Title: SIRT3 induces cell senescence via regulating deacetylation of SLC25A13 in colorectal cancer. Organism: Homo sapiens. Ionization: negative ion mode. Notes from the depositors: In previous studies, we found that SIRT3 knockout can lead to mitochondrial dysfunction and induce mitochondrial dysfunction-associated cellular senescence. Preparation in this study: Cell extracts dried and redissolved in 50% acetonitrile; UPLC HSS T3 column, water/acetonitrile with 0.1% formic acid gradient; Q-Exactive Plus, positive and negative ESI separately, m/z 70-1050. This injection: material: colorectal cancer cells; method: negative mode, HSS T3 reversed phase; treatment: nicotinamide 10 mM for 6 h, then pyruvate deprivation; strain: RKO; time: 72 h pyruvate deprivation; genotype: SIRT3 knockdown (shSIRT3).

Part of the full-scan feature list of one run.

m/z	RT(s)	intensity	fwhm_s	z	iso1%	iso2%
180.9173	813	7.9e5	10	-	-	-
105.9340	813	7.7e5	18	-	-	-
370.8374	813	6.4e5	12	-	-	-
119.9133	813	4.2e5	14	-	-	-
191.8535	813	3.4e5	10	-	-	-
141.9107	813	3.3e5	12	-	-	-
343.8186	813	3.1e5	11	-	-	-
138.8583	813	2.3e5	7	-	-	-
556.7173	813	2.3e5	10	-	-	-
330.8253	813	2.0e5	8	-	-	-
481.7903	813	1.9e5	10	-	-	-
143.9372	813	1.8e5	10	-	-	-
349.8657	814	1.7e6	14	1	17	-
188.9315	814	1.6e6	16	-	-	-
180.8980	814	1.4e6	20	-	-	-
353.8473	814	1.3e6	13	-	-	-
187.9272	814	8.8e5	10	-	-	-
182.8950	814	5.1e5	17	-	-	-
241.0709	814	4.2e5	13	-	-	-
188.9476	814	3.3e5	15	-	-	-
372.8379	814	2.8e5	9	-	-	-
466.8152	814	2.1e5	13	-	-	-
312.8586	814	2.1e5	12	-	-	-
369.8415	814	2.1e5	16	-	-	-
351.8524	814	2.0e5	11	-	-	-
334.8784	814	2.0e5	12	-	-	-
189.8565	815	1.8e6	12	-	-	-
482.7873	815	8.7e5	11	-	-	-
326.8287	815	7.3e5	11	-	-	-
141.8662	815	5.8e5	13	-	-	-
191.9271	815	4.7e5	13	-	-	-
143.8633	815	3.4e5	14	-	-	-
188.8931	815	2.8e5	11	-	-	-
275.9049	815	2.5e5	15	-	-	-
554.7171	815	2.4e5	10	-	-	-
408.7871	815	2.2e5	10	-	-	-
366.8556	815	2.1e5	13	-	-	-
375.8421	815	1.9e5	12	-	-	-
347.8707	815	1.8e5	10	-	-	-
420.8393	815	1.7e5	11	-	-	-
421.7954	815	1.7e5	10	-	-	-
212.8832	816	7.9e5	13	-	-	-
144.9415	816	3.7e5	16	-	-	-
136.9079	816	3.7e5	16	-	-	-
170.8824	816	3.6e5	12	-	-	-
292.8951	816	1.9e5	10	-	-	-
424.7819	816	1.6e5	9	-	-	-
499.7781	816	1.6e5	11	-	-	-
308.8628	817	1.6e6	13	1	7	-
498.7822	817	3.2e5	13	-	-	-
192.9310	817	2.7e5	15	-	-	-
305.8593	818	3.8e5	15	-	-	-
159.8768	818	2.7e5	12	-	-	-
234.7602	818	1.9e5	9	-	-	-
161.8740	818	1.8e5	11	-	-	-
213.9152	819	5.3e5	12	-	-	-
342.8425	819	3.1e5	10	-	-	-
453.7846	819	3.0e5	12	-	-	-
306.8674	819	2.4e5	10	-	-	-
298.8339	819	1.8e5	11	-	-	-
230.7651	819	1.6e5	10	-	-	-
186.8960	820	7.5e5	13	-	-	-
321.8708	820	5.9e5	13	-	-	-
314.8163	820	2.5e5	10	-	-	-
561.5379	820	2.4e5	12	-	-	-
232.7626	820	2.1e5	10	-	-	-
195.9045	821	1.8e6	12	-	-	-
239.9023	821	1.6e6	12	-	-	-
325.8528	821	5.5e5	12	-	-	-
297.8259	821	4.1e5	14	-	-	-
324.8448	822	7.7e5	15	-	-	-
178.9761	822	6.8e5	19	-	-	-
122.8923	823	1.5e6	18	-	-	-
240.9008	823	6.4e5	16	-	-	-
341.8347	823	2.4e5	9	-	-	-
244.8957	823	1.7e5	13	-	-	-
225.8960	824	1.6e6	20	-	-	-
217.8641	824	1.4e6	9	-	-	-
96.9677	824	8.4e5	18	-	-	-
227.8931	824	4.9e5	12	-	-	-
187.8719	824	4.3e5	9	-	-	-
247.8913	824	4.0e5	9	-	-	-
199.8978	824	2.8e5	8	-	-	-
219.8613	824	2.6e5	8	-	-	-
259.8765	825	2.1e6	5	-	-	-
252.9151	825	2.0e6	8	-	-	-
286.8955	825	1.5e6	4	-	-	-
224.9199	825	1.4e6	7	1	14	-
222.8285	825	1.3e6	6	-	-	-
224.8256	825	1.3e6	7	-	-	-
269.9054	825	1.3e6	4	-	-	-
242.8862	825	1.3e6	7	-	-	-
232.8574	825	1.3e6	7	-	-	-
241.9103	825	1.0e6	5	-	-	-
234.8545	825	7.8e5	7	-	-	-
214.8911	825	6.7e5	6	-	-	-
261.8735	825	6.7e5	5	-	-	-
231.8814	825	6.0e5	5	-	-	-
244.8833	825	4.2e5	6	-	-	-
226.8226	825	4.1e5	7	-	-	-
204.8623	825	3.0e5	5	-	-	-
206.8594	825	2.2e5	7	-	-	-
216.8880	825	1.9e5	7	-	-	-
295.8301	825	1.8e5	5	-	-	-
379.7728	825	1.6e5	4	-	-	-
213.8717	825	1.6e5	5	-	-	-
251.8447	825	1.4e6	5	-	-	-
307.8428	825	9.8e5	6	-	-	-
278.8400	825	4.8e5	12	-	-	-
235.8426	825	3.1e5	5	-	-	-
162.9120	825	2.8e5	11	-	-	-
324.8329	825	2.7e5	6	-	-	-
201.9045	825	1.8e5	10	-	-	-
268.8114	825	1.8e5	10	-	-	-
116.9194	826	1.7e6	5	-	-	-
129.9344	826	4.2e5	10	-	-	-
164.8959	826	2.4e5	8	-	-	-
171.9300	826	2.2e5	6	-	-	-
254.9900	826	2.1e5	16	-	-	-
292.8508	826	2.0e5	8	-	-	-
220.8478	826	1.9e5	10	-	-	-
117.0175	827	1.8e6	27	-	-	-
209.8323	827	9.5e5	9	-	-	-
174.9246	827	6.0e5	10	-	-	-
165.8927	827	5.4e5	10	-	-	-
160.8402	827	3.7e5	33	-	-	-
162.8373	827	3.4e5	39	-	-	-
494.7879	827	3.3e5	18	-	-	-
241.7921	827	3.2e5	9	-	-	-
403.7851	827	2.7e5	13	-	-	-
159.8583	827	2.7e5	11	-	-	-
243.7892	827	2.1e5	9	-	-	-
466.7924	827	2.1e5	18	-	-	-
358.8397	827	2.0e5	10	-	-	-
420.7879	827	2.0e5	5	-	-	-
784.1463	827	1.8e5	14	-	-	-
163.8956	828	1.9e6	10	-	-	-
132.9216	828	1.8e6	6	-	-	-
100.9241	828	9.1e5	7	-	-	-
251.8210	828	6.5e5	9	-	-	-
280.8238	828	6.2e5	10	-	-	-
201.8005	828	5.7e5	12	-	-	-
153.8668	828	5.2e5	8	-	-	-
362.7824	828	4.6e5	13	-	-	-
364.7824	828	3.1e5	12	-	-	-
208.8236	828	2.8e5	5	-	-	-
155.8639	828	2.8e5	8	-	-	-
193.8140	828	2.6e5	13	-	-	-
206.8230	828	2.5e5	10	-	-	-
264.8581	828	2.3e5	11	-	-	-
247.8266	828	2.0e5	11	-	-	-
351.7902	828	1.9e5	14	-	-	-
269.2111	828	1.8e5	28	-	-	-
253.8182	828	1.7e5	10	-	-	-
294.8294	828	1.6e5	10	-	-	-
199.8494	829	1.8e6	6	1	24	30
134.0454	829	1.8e6	31	-	-	-
297.7320	829	1.7e6	5	-	-	-
234.8186	829	1.3e6	5	-	-	-
295.7349	829	1.3e6	4	-	-	-
136.8898	829	1.3e6	7	-	-	-
189.8494	829	9.1e5	10	-	-	-
299.7291	829	7.5e5	5	-	-	-
306.7485	829	7.0e5	7	1	25	38
246.8627	829	6.2e5	10	-	-	-
246.8852	829	6.0e5	9	-	-	-
379.7851	829	5.5e5	11	-	-	-
244.8475	829	5.5e5	5	-	-	-
142.9272	829	5.2e5	9	-	-	-
236.8157	829	5.2e5	4	-	-	-
341.7175	829	4.9e5	4	-	-	-
433.7044	829	4.7e5	6	-	-	-
135.8929	829	3.9e5	8	-	-	-
335.9107	829	3.9e5	5	-	-	-
296.8186	829	3.5e5	7	-	-	-
318.8155	829	3.0e5	5	-	-	-
174.8622	829	2.9e5	10	-	-	-
235.8187	829	2.8e5	4	-	-	-
285.7799	829	2.7e5	4	-	-	-
191.8448	829	2.7e5	10	-	-	-
388.7988	829	2.6e5	8	-	-	-
320.7730	829	2.6e5	6	-	-	-
133.9218	829	2.5e5	7	-	-	-
125.9271	829	2.0e5	7	-	-	-
462.7072	829	2.0e5	7	-	-	-
374.7825	829	1.9e5	8	-	-	-
241.7566	829	1.9e5	6	-	-	-
416.7023	830	2.1e6	4	1	40	-
218.8513	830	2.1e6	5	-	-	-
257.8554	830	2.0e6	9	-	-	-
287.7747	830	1.4e6	5	1	22	-
113.9244	830	1.3e6	10	-	-	-
314.7829	830	1.3e6	5	-	-	-
145.9218	830	1.2e6	7	-	-	-
256.8452	830	1.0e6	5	-	-	-
387.6997	830	9.5e5	4	-	-	-
357.7803	830	7.9e5	4	1	24	-
333.7798	830	7.2e5	5	-	-	-
212.9094	830	6.7e5	6	-	-	-
361.7750	830	6.4e5	4	-	-	-
488.6335	830	6.2e5	6	-	-	-
171.9690	830	6.0e5	5	-	-	-
233.8547	830	5.7e5	10	-	-	-
259.8545	830	5.6e5	10	-	-	-
288.8577	830	5.5e5	11	-	-	-
258.8552	830	4.6e5	8	-	-	-
315.7818	830	4.6e5	5	-	-	-
184.9144	830	4.4e5	8	-	-	-
283.7802	830	4.0e5	5	-	-	-
101.9319	830	3.7e5	8	-	-	-
97.9294	830	3.6e5	11	-	-	-
434.7126	830	3.4e5	6	-	-	-
198.8628	830	3.2e5	3	-	-	-
606.0719	830	3.2e5	13	-	-	-
255.8607	830	3.2e5	7	-	-	-
272.7874	830	2.6e5	7	-	-	-
262.8577	830	2.5e5	7	-	-	-
197.8550	830	2.4e5	5	-	-	-
215.8445	830	2.3e5	7	-	-	-
338.7596	830	2.2e5	5	-	-	-
183.9327	830	2.2e5	6	-	-	-
98.9373	830	2.1e5	7	-	-	-
172.8618	830	2.1e5	9	-	-	-
228.8524	830	1.8e5	8	-	-	-
333.7678	831	6.6e5	5	-	-	-
205.8596	831	5.2e5	11	-	-	-
378.7770	831	4.2e5	13	-	-	-
273.8259	831	3.7e5	8	-	-	-
188.8568	831	3.5e5	11	-	-	-
323.7513	831	3.1e5	6	-	-	-
407.7796	831	3.1e5	11	-	-	-
275.8230	831	3.0e5	9	-	-	-
203.8434	831	3.0e5	16	-	-	-
324.7511	831	2.4e5	5	-	-	-
282.8209	831	2.2e5	13	-	-	-
124.0498	831	2.2e5	38	-	-	-
249.8476	832	8.3e5	6	-	-	-
251.8446	832	5.0e5	7	-	-	-
82.0280	832	3.6e5	41	-	-	-
286.8955	832	2.6e5	5	-	-	-
116.0335	834	1.3e6	67	-	-	-
125.8712	834	1.7e5	15	-	-	-
631.9361	835	2.1e6	13	1	34	8
187.8719	835	6.3e5	33	-	-	-
157.8612	835	4.8e5	40	-	-	-
189.8690	835	4.3e5	29	-	-	-
244.8833	835	3.2e5	10	-	-	-
323.0273	835	3.0e5	29	-	-	-
146.9641	835	2.7e5	21	-	-	-
629.9409	836	1.7e5	10	-	-	-
315.9682	837	2.1e5	9	-	-	-
125.0338	839	5.4e5	30	-	-	-
136.0498	839	4.6e5	20	-	-	-
122.0341	839	3.9e5	21	-	-	-
86.0229	839	3.0e5	29	-	-	-
164.0448	839	2.8e5	22	-	-	-
134.0341	839	2.7e5	21	-	-	-
108.0184	839	2.7e5	23	-	-	-
152.0447	839	2.5e5	26	-	-	-
93.0076	839	2.0e5	13	-	-	-
127.0495	839	1.7e5	23	-	-	-
123.0181	840	2.5e5	29	-	-	-
155.0444	840	2.4e5	20	-	-	-
98.9472	843	2.9e5	17	-	-	-
103.9184	844	2.1e6	55	-	-	-
153.0288	844	2.0e5	63	-	-	-
107.0232	845	3.5e5	24	-	-	-
129.0287	845	2.3e5	34	-	-	-
138.0291	845	1.6e5	16	-	-	-
101.0226	846	1.8e6	40	-	-	-
141.0287	846	5.9e5	34	-	-	-
113.0338	846	4.6e5	27	-	-	-
140.0447	846	2.4e5	23	-	-	-
180.0399	847	1.8e5	21	-	-	-
134.0454	850	1.8e6	19	-	-	-
84.0073	850	7.8e5	25	-	-	-
169.0238	850	1.8e5	20	-	-	-
100.0022	854	1.2e6	29	-	-	-
130.0127	854	2.7e5	23	-	-	-
121.0277	855	1.7e6	134	-	-	-
88.0022	855	1.3e6	41	-	-	-
103.0018	855	2.4e5	35	-	-	-
209.9339	855	1.7e5	66	-	-	-
139.0131	857	1.8e5	42	-	-	-
208.9298	860	1.7e5	17	-	-	-
146.9368	867	1.7e6	6	-	-	-
117.0175	868	1.7e6	34	-	-	-
101.0226	869	2.0e6	46	-	-	-
90.0259	869	6.8e5	68	-	-	-
146.9368	875	1.8e6	7	-	-	-
117.0175	878	1.7e6	15	-	-	-
146.9368	881	1.8e6	6	-	-	-
134.0454	882	1.7e6	7	-	-	-
146.9368	884	1.9e6	5	-	-	-
117.0175	886	1.5e6	4	-	-	-
103.9184	897	1.9e6	6	-	-	-
